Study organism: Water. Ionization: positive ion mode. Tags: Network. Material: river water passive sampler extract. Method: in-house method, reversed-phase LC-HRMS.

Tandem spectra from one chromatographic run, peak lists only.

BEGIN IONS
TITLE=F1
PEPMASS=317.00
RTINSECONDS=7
55.0541 4
57.0718 4
59.0294 4
59.0310 25
59.0326 10
59.0341 4
73.0460 14
73.0477 13
73.0495 7
83.0854 4
87.0626 7
98.9817 29
98.9838 100
98.9858 33
99.0620 6
153.0688 7
153.0701 7
174.9902 10
174.9915 15
174.9929 7
174.9942 14
233.0371 5
END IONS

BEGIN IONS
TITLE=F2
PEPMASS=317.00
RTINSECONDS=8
59.0310 33
61.0280 5
73.0460 10
73.0512 5
98.9838 100
99.0640 9
152.0630 4
153.0701 6
174.9915 16
176.9855 5
176.9896 7
215.0229 4
307.8600 6
311.3108 7
311.3144 7
END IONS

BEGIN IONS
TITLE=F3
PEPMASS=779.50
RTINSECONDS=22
142.9367 82
164.9197 74
426.8002 63
546.7482 92
546.7529 100
546.7625 48
568.7275 93
568.7397 99
568.7446 49
590.7109 42
666.6868 42
666.7026 99
688.6703 59
688.6757 71
688.6837 47
688.6891 62
END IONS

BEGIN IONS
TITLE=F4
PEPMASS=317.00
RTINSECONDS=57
57.0710 4
59.0310 18
73.0477 11
87.0635 5
97.1024 4
98.9837 100
153.0700 6
174.9901 14
174.9928 20
174.9982 6
176.9868 6
215.0243 5
233.0370 6
END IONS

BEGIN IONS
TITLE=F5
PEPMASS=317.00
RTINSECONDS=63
59.0310 17
73.0469 8
98.9838 100
153.0688 5
174.9915 14
176.9896 8
210.8759 4
215.0259 8
233.0387 5
251.0010 4
289.8529 4
311.3324 4
END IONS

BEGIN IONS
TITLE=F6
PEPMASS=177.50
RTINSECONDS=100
70.9576 4
72.9362 6
73.0826 5
80.0489 100
81.0545 7
81.0591 5
100.0731 5
101.0790 18
118.0635 5
138.9500 7
146.0585 6
156.9628 6
END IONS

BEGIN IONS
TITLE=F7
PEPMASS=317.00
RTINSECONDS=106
59.0302 20
69.0690 3
73.0469 10
98.9838 100
99.0620 4
142.9978 3
152.0643 4
153.0689 3
171.0121 3
174.9902 8
174.9929 9
174.9956 5
176.9896 3
215.0259 6
251.0447 4
END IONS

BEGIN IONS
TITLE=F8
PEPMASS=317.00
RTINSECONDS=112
57.0687 5
57.0711 5
59.0302 19
59.0318 8
69.0698 5
73.0468 11
75.0250 5
77.0385 5
98.9817 27
98.9838 100
98.9858 34
152.0605 6
152.0643 5
153.0676 5
153.0714 5
153.0726 6
171.0081 5
171.0134 5
174.9875 5
174.9929 5
174.9942 8
174.9956 5
END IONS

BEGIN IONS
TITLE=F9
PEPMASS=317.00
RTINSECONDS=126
59.0301 13
59.0317 19
73.0450 7
73.0476 7
77.0384 5
87.0625 9
87.0644 7
97.1003 6
98.9816 41
98.9836 100
98.9856 33
99.0618 6
111.1148 5
129.1073 5
152.0603 5
174.9886 17
174.9899 18
174.9913 15
174.9926 15
174.9953 11
174.9967 9
215.0255 9
END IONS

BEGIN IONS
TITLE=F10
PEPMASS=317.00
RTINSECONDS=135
59.0294 8
59.0310 15
59.0325 21
59.0341 5
69.0689 4
73.0442 4
73.0468 10
73.0486 4
77.0384 9
95.0878 6
98.9807 28
98.9837 100
98.9868 44
100.9877 4
152.0630 7
152.0668 4
153.0675 4
153.0726 6
168.0598 4
215.0243 4
215.0258 9
215.0288 6
END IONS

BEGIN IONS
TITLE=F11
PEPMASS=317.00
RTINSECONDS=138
59.0302 11
59.0325 11
59.0349 3
73.0459 9
73.0547 5
98.9817 25
98.9837 100
98.9858 34
98.9888 20
99.0650 5
153.0700 5
168.0571 5
174.9874 5
174.9901 8
174.9915 6
174.9928 8
174.9942 8
174.9969 6
176.9895 6
215.0273 5
229.1003 5
251.0041 5
END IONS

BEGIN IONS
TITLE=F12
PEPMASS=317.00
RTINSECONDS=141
57.0695 3
59.0309 14
73.0468 5
77.0375 3
80.9745 3
98.9837 100
99.0608 4
174.9900 6
END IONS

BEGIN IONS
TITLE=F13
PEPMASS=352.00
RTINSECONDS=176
59.0310 100
73.0469 68
87.0455 7
87.0627 14
91.0549 9
99.0630 32
100.0649 7
127.0934 12
129.1099 14
136.0640 9
229.0434 9
241.2348 9
302.8177 9
311.3075 15
311.3111 19
311.3183 21
327.0833 7
341.0877 19
341.0915 12
341.0953 12
END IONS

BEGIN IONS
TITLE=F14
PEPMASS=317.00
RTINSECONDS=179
59.0310 8
87.0626 5
98.9837 100
160.0756 6
174.9901 16
174.9928 15
174.9968 17
175.0009 5
175.0738 3
176.9881 10
215.0258 5
250.9960 5
253.0062 3
254.8665 3
273.1230 3
275.1284 3
282.0483 3
290.8542 3
311.3124 3
END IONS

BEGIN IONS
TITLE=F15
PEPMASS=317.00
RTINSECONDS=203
55.9366 3
59.0294 3
59.0310 8
59.0325 6
73.0486 5
98.9817 26
98.9837 100
98.9857 46
135.0824 3
147.0392 3
153.0662 5
153.0688 8
154.0715 5
174.9901 5
174.9914 6
174.9928 11
174.9941 8
174.9968 3
176.9908 3
215.0228 5
215.0258 6
251.0445 5
END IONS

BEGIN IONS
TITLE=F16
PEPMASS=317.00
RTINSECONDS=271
59.0318 9
98.9818 34
98.9838 100
98.9858 42
98.9878 14
116.1048 5
116.1070 5
125.0607 5
152.0618 5
153.0689 5
157.0996 5
174.9875 8
174.9889 15
174.9902 13
174.9916 11
174.9929 17
174.9943 23
174.9956 6
174.9970 10
176.9855 6
176.9883 14
215.0274 6
END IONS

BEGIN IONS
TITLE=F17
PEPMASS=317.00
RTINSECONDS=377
59.0310 4
69.0334 4
98.9818 32
98.9838 100
98.9859 42
117.0689 4
121.0639 4
121.0661 4
131.0861 4
133.1010 5
143.0857 4
145.1006 5
147.0802 4
151.0770 4
157.1010 4
174.9890 6
174.9903 7
174.9917 9
174.9930 5
174.9944 5
310.1580 4
310.1688 4
END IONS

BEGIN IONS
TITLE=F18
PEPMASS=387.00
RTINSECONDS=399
73.0468 12
89.0591 100
125.0583 10
129.0552 14
131.0696 9
133.0843 64
134.0880 7
149.0231 9
173.0960 9
177.1090 16
177.1144 21
177.1171 13
267.0023 18
271.1300 9
311.1234 9
371.2282 29
371.2341 13
END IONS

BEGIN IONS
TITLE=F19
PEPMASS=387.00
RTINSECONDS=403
87.0425 11
89.0600 100
119.0845 8
133.0866 85
133.0996 11
137.0582 11
149.0218 13
177.1103 22
177.1130 19
177.1279 11
185.0951 8
213.1251 8
215.1424 11
266.9989 11
371.2281 26
371.2320 22
375.1449 11
END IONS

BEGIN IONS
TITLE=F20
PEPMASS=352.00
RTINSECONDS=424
59.0310 47
73.0460 39
96.0796 20
113.1062 30
114.0916 53
119.0836 24
209.1650 76
227.1755 36
322.2439 47
322.2476 100
322.2513 64
322.2568 40
340.2514 24
340.2571 69
340.2665 24
347.1963 18
347.2020 36
347.2058 28
END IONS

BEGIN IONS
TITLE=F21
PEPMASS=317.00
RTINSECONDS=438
98.9818 44
98.9838 100
98.9859 43
98.9879 18
115.0539 5
119.0847 5
129.0704 5
131.0850 5
147.0789 5
159.0807 5
173.0962 7
174.9903 5
174.9916 5
174.9930 8
174.9943 6
185.0954 5
197.0953 5
212.1210 5
212.1225 5
310.1544 5
310.1562 4
310.1634 5
END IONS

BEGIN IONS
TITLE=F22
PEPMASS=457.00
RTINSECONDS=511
89.0591 10
114.0915 9
133.0891 8
209.1634 16
322.2492 21
435.3232 14
435.3317 45
435.3359 28
436.3372 13
443.2083 8
453.3365 43
453.3430 100
454.3430 18
454.3474 18
END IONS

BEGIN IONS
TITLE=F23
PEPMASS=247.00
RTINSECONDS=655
81.0700 48
91.0538 45
91.0558 58
98.9837 43
105.0693 40
105.0714 43
117.0687 46
119.0857 100
119.0879 46
128.0625 42
129.0702 63
131.0848 58
131.0871 39
133.1008 62
142.0778 41
143.0843 45
143.0855 40
145.0992 43
145.1017 48
157.0995 42
157.1008 39
158.1064 38
END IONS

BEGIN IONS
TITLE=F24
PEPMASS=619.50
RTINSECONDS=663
271.0592 74
271.0693 15
272.0598 71
272.0631 100
273.0672 11
585.2717 11
587.2556 9
591.2238 11
591.2759 11
595.2177 11
595.2626 9
597.2235 9
599.2351 12
599.2876 9
601.1350 14
605.2250 9
607.2426 11
607.2903 11
612.2871 11
613.2646 9
614.3011 9
END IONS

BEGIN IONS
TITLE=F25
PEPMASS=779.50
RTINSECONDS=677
133.0855 16
158.1167 100
158.1205 37
159.1178 16
590.3857 25
590.3907 22
590.3981 28
591.3879 22
748.4766 38
748.4878 43
749.1552 47
749.1608 29
749.1691 32
749.1803 24
749.4847 22
750.1721 22
755.3066 16
757.3497 19
759.3336 17
END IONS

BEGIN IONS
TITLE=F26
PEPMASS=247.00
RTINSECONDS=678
81.0691 45
91.0548 39
98.9827 67
98.9847 50
105.0683 45
107.0851 43
119.0834 40
119.0857 100
128.0625 91
129.0691 45
131.0836 57
131.0871 39
143.0842 39
143.0855 51
145.0992 45
145.1004 45
145.1016 39
147.1146 37
157.1020 36
159.1152 42
159.1165 36
185.1326 36
END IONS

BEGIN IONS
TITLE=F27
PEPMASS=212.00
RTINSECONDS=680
55.0540 38
77.0384 100
91.0519 35
91.0538 41
91.0567 35
95.0858 47
105.0704 77
115.0548 39
119.0856 56
128.0613 55
128.0648 36
129.0691 38
131.0871 39
145.1004 42
145.1029 37
165.0676 63
165.0689 87
165.0703 72
165.0716 67
165.0729 37
166.0760 39
207.0347 42
END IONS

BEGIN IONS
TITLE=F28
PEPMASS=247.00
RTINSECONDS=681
67.0536 58
91.0548 55
98.9847 49
105.0704 70
107.0851 41
117.0698 42
119.0845 88
119.0868 82
121.1018 46
128.0625 54
131.0847 78
131.0871 55
133.1019 64
145.1004 100
145.1041 41
155.0851 51
157.0995 49
157.1007 63
157.1020 49
159.1165 43
171.1174 42
234.0818 42
END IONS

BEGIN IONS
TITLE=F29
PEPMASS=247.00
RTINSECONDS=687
55.0548 47
79.0542 51
91.0549 79
93.0689 55
95.0849 48
98.9848 44
105.0684 54
105.0705 69
107.0852 65
117.0700 51
119.0847 100
119.0869 44
121.0997 49
129.0704 49
131.0861 56
133.1009 68
143.0856 49
145.0994 58
145.1006 50
145.1018 53
157.1009 66
159.1154 56
END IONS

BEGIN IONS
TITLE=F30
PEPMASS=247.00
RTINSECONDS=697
69.0697 40
79.0541 46
81.0691 42
81.0709 41
91.0538 56
98.9837 64
105.0693 47
107.0851 46
119.0834 51
119.0856 100
121.1018 45
128.0625 39
129.0702 44
131.0848 66
131.0871 43
133.1008 61
145.0992 43
145.1004 51
147.1158 48
157.1007 52
159.1152 40
161.1334 50
END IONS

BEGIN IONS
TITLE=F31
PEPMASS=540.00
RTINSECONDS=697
161.0971 45
179.1053 46
467.2749 42
502.2868 100
502.2914 49
502.2937 45
502.2960 77
502.2982 41
502.3005 45
502.3051 41
503.1997 42
503.3004 51
505.2413 40
511.2732 54
515.2541 40
515.2656 44
517.2364 40
527.2613 54
529.2384 42
529.2736 58
531.2780 45
535.2839 41
END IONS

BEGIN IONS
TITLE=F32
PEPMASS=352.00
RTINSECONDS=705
59.0294 61
59.0309 100
59.0325 60
59.0490 100
73.0468 56
107.0851 71
117.0908 50
119.0834 46
119.0856 76
119.0879 55
121.1018 50
123.0806 49
131.0859 75
133.0996 80
133.1019 55
145.0992 51
145.1004 59
157.1007 79
157.1020 71
159.1152 59
159.1165 67
341.0909 58
END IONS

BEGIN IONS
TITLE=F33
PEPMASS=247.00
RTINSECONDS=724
81.0700 50
91.0538 48
95.0848 36
98.9837 51
98.9857 37
105.0693 39
117.0698 39
119.0834 42
119.0857 100
119.0879 51
121.1007 41
131.0836 48
131.0860 57
133.1008 74
133.1031 37
143.0867 46
145.1004 45
147.1146 37
157.1020 38
161.0958 38
161.1321 38
189.1627 34
END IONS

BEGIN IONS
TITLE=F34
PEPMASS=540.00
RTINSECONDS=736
119.0857 35
131.0708 72
159.1165 32
189.1290 32
503.2983 34
505.2208 43
505.3286 47
505.3355 100
505.3401 60
507.2435 37
511.2664 34
513.2503 30
513.2873 32
515.2959 34
517.2226 33
517.2783 31
519.2505 30
519.3017 32
519.3087 32
523.2857 34
525.2413 41
527.2638 34
END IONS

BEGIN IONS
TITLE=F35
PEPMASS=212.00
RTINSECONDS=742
55.0540 100
67.0552 61
69.0697 43
77.0375 49
79.0540 46
81.0700 78
91.0528 54
91.0547 47
93.0687 44
95.0847 70
95.0867 59
119.0856 70
119.0878 43
123.0669 40
128.0624 59
129.0701 63
131.0858 46
141.0700 51
142.0765 42
165.0688 48
165.0701 39
207.0316 69
END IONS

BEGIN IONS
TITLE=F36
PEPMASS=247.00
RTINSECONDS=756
55.0540 56
67.0544 38
69.0697 47
79.0540 54
81.0691 59
83.0844 38
95.0858 100
98.9837 98
109.0997 42
119.0845 40
119.0867 46
121.1007 37
128.0624 50
131.0847 46
131.0882 46
133.0996 49
145.1004 46
145.1016 37
155.0839 40
157.0994 40
157.1007 37
159.1164 37
END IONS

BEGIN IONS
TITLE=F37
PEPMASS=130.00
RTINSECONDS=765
51.0224 30
55.0540 82
55.0555 33
55.9335 44
55.9350 31
56.9408 54
56.9423 79
56.9438 43
59.0309 100
59.0325 48
65.0376 41
69.0688 32
72.9369 30
72.9386 33
75.0257 80
75.0275 60
77.0374 94
77.0392 76
79.0549 58
89.0407 48
91.0528 45
91.0557 47
END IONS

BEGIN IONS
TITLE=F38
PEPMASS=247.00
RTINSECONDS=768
55.0533 56
67.0536 47
69.0697 59
79.0550 44
81.0710 48
93.0697 44
95.0848 100
95.0868 40
98.9827 44
98.9847 55
105.0693 47
119.0845 58
119.0868 49
121.1007 49
131.0848 49
133.1020 55
143.0855 40
155.0852 42
157.1008 43
161.0945 44
161.0958 66
161.0971 58
END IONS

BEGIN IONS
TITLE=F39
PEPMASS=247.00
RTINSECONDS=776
55.0539 72
57.0694 51
67.0535 74
79.0540 69
81.0699 100
91.0527 72
91.0547 69
93.0696 60
95.0857 70
98.9825 58
98.9846 69
105.0692 65
105.0713 61
107.0849 74
109.0996 50
119.0833 53
119.0855 78
121.1017 59
131.0834 67
131.0858 78
131.0881 57
133.1006 57
END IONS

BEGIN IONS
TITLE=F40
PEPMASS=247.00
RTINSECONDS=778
55.0540 40
67.0544 37
81.0700 45
91.0547 51
93.0696 45
95.0837 40
95.0857 46
98.9826 47
98.9846 100
98.9866 36
105.0703 42
119.0844 69
128.0612 51
129.0713 39
131.0835 53
131.0858 88
131.0882 43
133.1007 47
145.1015 49
147.1170 36
157.1019 41
171.1159 36
END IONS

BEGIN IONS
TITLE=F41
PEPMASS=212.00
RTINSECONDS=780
55.0539 99
55.0555 42
67.0535 78
67.0560 51
77.0392 50
79.0530 34
81.0690 67
81.0718 44
91.0537 34
91.0556 43
95.0847 100
95.0877 55
109.1017 39
117.0686 35
119.0844 64
121.0635 35
128.0634 41
133.1018 41
141.0687 35
207.0315 33
207.0344 39
207.0359 36
END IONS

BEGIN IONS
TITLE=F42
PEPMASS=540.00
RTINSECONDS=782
59.0490 88
59.0505 61
117.0897 100
117.0919 48
121.1007 37
131.0695 72
131.0730 38
135.0788 45
145.1016 41
149.0953 37
175.1304 44
175.1318 43
175.1331 74
175.1345 39
507.2639 48
509.2539 38
511.2431 43
511.2569 39
517.2966 36
531.2402 44
531.2567 40
533.2578 39
END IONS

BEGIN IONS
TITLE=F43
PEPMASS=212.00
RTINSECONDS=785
55.0540 84
55.0555 38
67.0544 64
69.0689 33
79.0541 46
81.0700 63
91.0538 56
93.0697 38
95.0848 100
95.0868 46
105.0704 58
109.1019 42
119.0857 48
128.0625 35
133.1020 35
147.1171 32
157.1008 32
165.0703 38
207.0303 36
207.0318 43
207.0333 51
207.0347 38
END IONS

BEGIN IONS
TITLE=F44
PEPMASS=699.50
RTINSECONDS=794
602.1763 18
661.1646 16
661.1777 43
661.1855 100
661.1960 29
661.2144 23
661.2722 17
662.1751 22
662.1882 22
663.3546 20
665.2957 18
671.2493 18
671.2916 25
675.2473 18
675.3083 19
675.3455 19
675.3640 19
677.2906 19
677.3278 16
679.2944 19
687.3072 19
697.3381 19
END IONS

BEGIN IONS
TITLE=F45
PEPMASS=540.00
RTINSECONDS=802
501.2511 28
501.2831 39
509.2629 53
509.2675 78
509.2721 100
509.2790 53
510.2743 38
511.2660 36
513.2868 36
515.2375 35
515.2654 31
515.2978 30
517.2686 42
525.2432 37
527.2657 29
531.2354 57
531.2612 38
533.2458 28
533.3118 35
537.2828 39
END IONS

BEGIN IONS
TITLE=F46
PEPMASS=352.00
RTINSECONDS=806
59.0293 49
59.0317 100
59.0332 48
69.0705 40
73.0467 73
73.0485 35
81.0700 37
93.0696 40
95.0857 46
119.0844 51
119.0878 45
121.1006 57
133.0995 45
145.1003 45
145.1015 39
147.1157 46
157.1006 54
159.1189 38
165.0465 37
165.0478 45
185.1311 41
341.0945 42
END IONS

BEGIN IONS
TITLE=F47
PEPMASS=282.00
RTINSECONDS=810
55.0547 43
81.0699 44
95.0847 49
98.9835 69
98.9856 49
107.0849 40
119.0844 57
121.1006 42
131.0858 50
133.1006 43
143.0841 45
143.0865 40
145.1015 49
149.0229 39
155.0850 43
171.1158 40
201.0526 44
201.0540 100
201.0555 86
201.0569 39
211.0740 48
211.0755 48
END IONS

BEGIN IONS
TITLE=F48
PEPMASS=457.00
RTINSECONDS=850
119.0843 59
119.0866 44
121.1016 56
123.1178 52
131.0845 47
133.1017 40
135.1165 44
145.1014 44
145.1026 40
147.1168 48
159.1149 56
159.1162 45
161.1318 60
173.1319 41
173.1346 40
175.1477 43
236.1483 48
411.1741 41
411.1761 45
411.1782 75
411.1803 100
453.2963 52
END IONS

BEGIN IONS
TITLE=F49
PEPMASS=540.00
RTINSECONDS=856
107.0860 47
121.1006 40
124.0753 43
184.0746 40
511.2704 47
511.2889 52
513.2867 43
513.2959 43
513.3052 67
513.3237 55
515.2374 71
515.2421 100
515.2559 50
515.2814 44
520.3597 56
520.3690 65
521.2935 38
525.2805 43
525.3249 49
527.2960 43
529.2802 42
535.2693 50
END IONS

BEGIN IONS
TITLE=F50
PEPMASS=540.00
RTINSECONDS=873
89.0599 43
124.0753 67
133.0853 59
133.0994 36
173.0957 34
184.0732 100
507.3163 36
511.3280 63
511.3326 76
511.3419 71
511.3465 58
512.3345 45
512.3461 41
513.3235 38
515.2419 48
515.2535 32
515.2906 38
517.3148 36
520.3643 45
525.2710 32
525.3060 41
527.2748 36
END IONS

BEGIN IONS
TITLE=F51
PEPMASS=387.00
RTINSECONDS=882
81.0691 32
95.0848 44
105.0714 35
107.0861 29
119.0845 34
121.1007 41
129.0540 37
133.0996 36
133.1020 44
135.0776 32
135.0800 100
135.0824 41
135.1167 30
145.1017 54
145.1029 43
159.1190 35
171.1174 35
175.1494 32
371.2537 34
371.2556 51
371.2576 43
371.2596 60
END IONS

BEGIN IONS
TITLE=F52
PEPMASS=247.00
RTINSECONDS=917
55.0547 77
57.0687 48
57.0702 71
67.0544 49
69.0697 100
69.0714 50
75.0257 38
79.0540 53
81.0691 61
81.0709 75
83.0843 40
91.0538 40
93.0677 43
93.0697 60
95.0847 52
98.9826 42
98.9846 81
107.0861 40
119.0867 44
121.0995 51
121.1018 45
133.1007 44
END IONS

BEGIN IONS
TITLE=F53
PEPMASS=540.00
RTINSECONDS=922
57.0695 33
89.0600 41
109.1008 44
119.0856 36
133.0854 100
133.0878 60
133.0996 45
177.1116 37
184.0692 34
184.0706 73
184.0719 73
184.0733 99
184.0747 84
184.0761 42
236.1487 44
236.1502 33
327.2045 37
511.3423 35
513.3518 34
523.3042 38
529.2195 33
529.2242 41
END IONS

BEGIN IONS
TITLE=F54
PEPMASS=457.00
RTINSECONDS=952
95.0857 32
109.1006 49
119.0855 35
121.1017 51
133.0853 30
133.1006 49
135.1178 46
147.1169 39
149.1338 31
161.1332 31
163.1472 31
173.1347 32
187.1483 30
189.1638 61
191.1789 100
191.1817 50
203.1793 91
204.1813 33
439.3491 42
439.3576 58
440.3635 37
455.3519 41
END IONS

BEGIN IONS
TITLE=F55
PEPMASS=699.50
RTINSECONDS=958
89.0580 27
133.0854 100
177.1102 26
184.0718 43
661.3794 27
663.4568 32
663.4647 29
664.4665 31
672.4842 43
672.4921 32
673.3868 44
673.3975 47
673.4054 43
673.4107 40
674.4041 26
675.4034 57
676.4089 27
677.4417 38
687.3952 31
687.4113 43
END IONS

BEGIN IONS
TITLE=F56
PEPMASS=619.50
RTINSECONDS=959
71.0864 19
89.0599 46
131.0718 19
133.0853 100
177.1142 42
177.1169 20
221.1389 27
415.2524 24
599.3471 25
611.2166 22
614.4778 36
614.4854 31
END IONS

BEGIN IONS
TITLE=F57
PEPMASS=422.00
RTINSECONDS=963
95.0866 49
98.9845 50
109.1037 37
119.0854 100
121.1015 65
123.1165 32
133.1004 40
135.1164 68
147.1167 44
149.1311 40
159.1161 36
163.1456 40
163.1496 37
175.1476 35
177.1615 31
187.1480 34
189.1636 62
191.1772 45
191.1801 50
203.1790 74
411.3559 38
411.3641 51
END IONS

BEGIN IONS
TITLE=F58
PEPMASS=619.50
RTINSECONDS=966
89.0599 40
133.0854 100
177.1115 52
177.1142 32
196.1319 29
415.2483 23
415.2545 20
415.2608 20
459.2712 18
614.4778 26
614.4829 29
614.4880 33
615.4825 20
END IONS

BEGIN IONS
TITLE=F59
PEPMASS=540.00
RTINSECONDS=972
89.0580 24
133.0842 43
135.0799 100
285.1480 24
285.1532 20
325.1789 25
327.2025 22
509.3388 27
509.3549 87
509.3595 72
509.3641 74
509.3780 27
510.3572 43
510.3641 37
510.3687 35
511.3305 17
523.2852 24
END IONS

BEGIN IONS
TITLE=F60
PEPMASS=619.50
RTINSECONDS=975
89.0581 43
133.0855 100
135.0789 58
177.1117 28
371.2263 24
459.2805 19
569.2798 23
569.2896 57
570.2956 19
591.2664 50
591.2738 59
591.2862 30
592.2742 22
592.2792 22
597.4583 26
614.4761 21
614.4837 44
END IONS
